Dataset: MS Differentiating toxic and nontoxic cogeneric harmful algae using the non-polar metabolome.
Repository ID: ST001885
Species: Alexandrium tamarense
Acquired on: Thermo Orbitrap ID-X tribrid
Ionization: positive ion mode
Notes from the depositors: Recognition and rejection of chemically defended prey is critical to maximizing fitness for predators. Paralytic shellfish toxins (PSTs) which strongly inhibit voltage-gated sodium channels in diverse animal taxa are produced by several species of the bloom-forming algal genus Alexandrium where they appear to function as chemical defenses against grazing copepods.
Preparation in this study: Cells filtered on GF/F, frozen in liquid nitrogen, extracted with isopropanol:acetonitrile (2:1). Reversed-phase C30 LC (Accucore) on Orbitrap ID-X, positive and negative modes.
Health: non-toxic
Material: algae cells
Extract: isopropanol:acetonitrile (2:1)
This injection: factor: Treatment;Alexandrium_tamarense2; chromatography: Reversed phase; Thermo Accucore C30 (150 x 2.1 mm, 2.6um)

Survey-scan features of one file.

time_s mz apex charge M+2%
331 615.438 7.7e5 1 -
332 994.771 7.7e5 1 -
332 792.575 2.5e6 1 -
332 980.755 1.3e6 1 22
332 638.514 9.8e5 1 -
333 938.708 1.1e6 - -
334 616.530 1.8e6 1 14
334 588.499 1.6e6 1 -
334 478.389 1.4e6 1 -
334 436.342 1.3e6 1 -
335 733.609 2.5e6 1 11
335 923.553 1.2e6 - -
335 840.573 1.1e6 1 -
336 1098.985 1.4e6 1 26
336 752.583 8.0e5 1 19
337 558.509 3.3e6 1 6
337 523.472 1.6e6 1 -
338 315.232 1.1e6 - -
338 483.516 8.9e5 - -
338 1125.000 1.0e6 1 -
339 1129.956 3.6e6 1 31
340 549.488 3.1e6 1 -
340 1497.171 1.4e6 1 60
340 824.661 8.8e5 1 -
340 900.693 8.7e5 1 -
340 1151.016 1.5e6 1 25
340 483.516 1.3e6 1 -
340 1816.387 1.2e6 1 85
340 173.448 8.2e5 - -
341 638.572 7.6e5 - -
341 994.713 1.3e6 - -
341 1048.000 1.0e6 1 -
342 832.606 2.4e6 1 12
342 962.011 1.3e6 1 -
342 673.588 8.2e5 1 -
342 928.723 8.1e5 1 -
342 952.703 7.8e5 1 -
342 1326.866 7.5e5 1 46
342 939.711 7.5e5 - -
342 1042.792 7.4e5 1 -
342 920.697 1.0e6 1 25
342 693.614 9.3e5 1 -
342 871.787 7.4e5 1 -
343 582.630 5.0e6 1 9
343 507.525 2.4e6 1 7
343 715.527 2.2e6 1 14
343 802.598 1.8e6 1 20
343 526.567 1.5e6 1 -
343 1205.987 1.2e6 1 37
343 1232.003 1.0e6 1 43
343 594.630 1.0e6 1 -
343 995.716 9.8e5 1 -
343 738.603 9.1e5 1 -
343 1058.802 4.8e6 1 30
343 665.512 4.3e6 1 14
343 639.496 2.8e6 1 12
343 1016.755 2.4e6 1 31
343 688.588 1.7e6 1 -
343 665.533 7.8e5 - -
343 608.645 7.6e5 1 -
344 733.609 3.6e6 1 10
344 1072.818 3.4e6 1 25
344 755.591 1.5e6 1 -
344 849.517 1.4e6 1 -
344 1420.049 1.3e6 1 55
344 643.530 1.0e6 1 -
344 778.667 8.6e5 1 -
344 993.679 7.7e5 1 -
345 919.558 7.7e5 1 25
345 970.713 8.8e5 1 26
346 1878.088 2.5e6 1 -
346 912.693 1.3e6 1 21
346 982.771 1.2e6 - -
346 800.604 1.1e6 1 -
346 996.786 8.5e5 1 24
347 766.577 4.4e6 1 16
347 961.530 3.2e6 1 25
347 707.594 1.4e6 1 -
347 686.572 4.4e6 1 11
347 762.603 8.7e5 1 -
347 983.774 7.5e5 1 -
348 1122.833 5.0e6 1 33
348 1066.770 4.1e6 1 31
349 1043.695 1.5e6 1 30
350 812.619 1.1e6 1 15
350 566.551 9.6e5 1 -
350 806.591 9.1e5 1 -
351 672.593 4.9e6 1 11
351 649.517 3.7e6 1 11
351 758.222 3.5e6 1 35
351 616.551 1.0e6 1 -
352 568.530 3.2e6 1 9
352 614.514 1.3e6 1 11
352 1028.657 1.1e6 - -
352 545.454 8.8e5 1 -
352 523.472 2.9e6 1 5
352 984.606 1.6e6 1 20
352 540.499 1.6e6 1 -
353 615.496 4.8e6 1 8
353 1208.003 1.7e6 1 32
353 575.503 1.1e6 1 -
353 638.572 9.9e5 1 -
356 636.556 2.5e6 1 10
356 436.342 1.5e6 1 -
358 762.603 1.5e6 1 18
359 888.692 4.3e6 1 16
359 958.771 5.8e6 1 21
359 972.786 3.9e6 1 21
359 916.724 3.8e6 1 20
359 893.648 1.5e6 1 18
361 660.556 2.2e6 1 9
363 629.550 2.7e6 1 10
364 1022.802 6.2e6 1 27
364 966.739 5.5e6 1 24
364 943.663 2.1e6 1 23
364 982.771 1.9e6 1 17
364 912.693 1.4e6 1 -
364 996.786 1.2e6 1 21
364 642.546 1.1e6 1 10
365 614.514 1.6e6 1 9
367 902.708 1.9e6 1 19
367 930.739 1.5e6 1 19
367 907.664 1.4e6 1 -
367 1040.755 1.2e6 1 22
367 1110.833 1.0e6 1 41
367 1124.849 7.8e5 1 30
367 1244.039 7.6e5 1 40
368 610.541 1.6e6 1 10
368 351.253 1.4e6 1 -
368 1280.075 3.1e6 1 39
369 716.655 8.5e5 1 11
369 766.577 8.5e5 1 15
369 673.588 8.0e5 - -
369 687.604 7.7e5 1 -
370 832.606 2.5e6 1 13
371 966.572 7.4e5 - -
372 565.567 2.9e6 1 9
372 652.672 2.7e6 1 10
372 666.687 2.7e6 1 11
372 1054.684 1.9e6 1 26
372 1068.700 1.4e6 1 36
372 610.625 1.1e6 1 -
372 820.606 9.2e5 1 12
372 636.556 2.3e6 1 6
372 980.755 1.9e6 1 21
372 957.679 1.6e6 1 19
372 1036.818 7.5e5 1 27
373 882.551 7.9e5 1 -
373 736.588 7.5e5 1 -
373 952.724 1.9e6 1 -
373 830.687 1.8e6 1 16
373 760.609 1.6e6 1 45
373 566.514 7.5e5 1 -
374 788.640 1.2e6 1 11
374 844.703 1.2e6 1 15
374 594.546 1.1e6 1 -
376 958.771 1.5e6 1 24
376 972.786 8.8e5 1 27
377 1018.770 1.1e6 1 32
377 1060.818 2.2e6 1 22
377 1074.833 1.5e6 1 32
377 888.692 1.3e6 1 20
378 990.739 1.9e6 1 24
378 616.509 1.6e6 1 12
378 784.666 1.1e6 1 13
379 925.488 4.5e6 1 40
379 1030.603 1.4e6 1 42
379 838.656 8.6e5 1 -
379 984.786 6.2e6 1 25
379 691.527 3.7e6 1 12
379 712.588 3.1e6 1 7
379 810.624 2.3e6 1 19
379 714.603 2.2e6 1 17
379 880.703 2.1e6 1 16
379 919.663 1.0e6 1 23
379 959.493 9.5e5 1 44
379 965.480 9.1e5 1 49
380 914.708 6.0e6 1 18
380 908.755 5.2e6 1 18
380 838.677 4.7e6 1 14
380 998.802 4.4e6 1 22
380 922.771 3.2e6 1 21
380 942.739 3.1e6 1 20
380 866.708 2.6e6 1 13
380 894.718 1.3e6 1 19
380 644.561 3.8e6 1 8
380 900.729 2.0e6 1 19
380 1024.817 1.5e6 1 24
380 649.517 8.2e5 1 -
380 792.671 8.0e5 1 19
380 843.632 7.9e5 1 -
381 940.724 2.5e6 1 -
381 968.755 1.4e6 1 14
381 492.405 1.0e6 - -
382 1010.802 2.3e6 1 25
382 660.556 2.1e6 1 -
382 938.708 3.1e6 1 -
382 1008.786 2.9e6 1 -
382 1022.802 1.8e6 1 -
382 966.739 1.7e6 1 -
